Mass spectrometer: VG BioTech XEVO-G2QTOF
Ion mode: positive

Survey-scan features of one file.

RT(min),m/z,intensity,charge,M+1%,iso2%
13.07,186.984,4.5e2,-,-,-
13.07,270.887,3.9e2,-,-,-
13.07,127.453,3.5e2,-,-,-
13.07,126.955,3.7e2,-,-,-
13.07,143.956,6.4e2,-,-,-
13.08,114.965,6.4e2,-,-,-
13.08,112.958,7.8e2,-,-,-
13.08,140.994,3.4e2,-,-,-
13.09,263.867,4.8e2,-,-,-
13.09,178.993,3.8e2,-,-,-
13.09,141.985,3.4e2,-,-,-
13.10,184.983,7.7e2,-,-,-
13.10,494.811,6.4e2,-,-,-
13.10,236.940,3.8e2,-,-,-
13.10,90.504,6.0e2,-,-,-
13.10,90.507,5.7e2,-,-,-
13.10,90.007,5.4e2,-,-,-
13.10,163.941,6.5e2,-,-,-
13.10,125.964,4.2e2,-,-,-
13.10,94.967,4.1e2,-,-,-
13.10,184.962,6.2e2,-,-,-
13.10,304.894,6.3e2,-,-,-
13.11,141.984,3.4e2,-,-,-
13.11,148.474,4.3e2,-,-,-
13.12,260.868,3.8e2,-,-,-
13.12,140.997,3.4e2,-,-,-
13.12,259.888,3.7e2,-,-,-
13.12,155.975,3.4e2,-,-,-
13.13,160.964,3.6e2,-,-,-
13.13,115.966,4.0e2,-,-,-
13.13,304.891,4.8e2,-,-,-
13.14,183.985,4.6e2,-,-,-
13.14,453.783,6.9e2,-,-,-
13.14,111.966,4.7e2,-,-,-
13.14,262.855,6.1e2,-,-,-
13.14,137.966,4.7e2,-,-,-
13.14,90.012,3.4e2,-,-,-
13.15,183.988,4.7e2,-,-,-
13.15,263.863,6.0e2,-,-,-
13.15,262.858,5.6e2,-,-,-
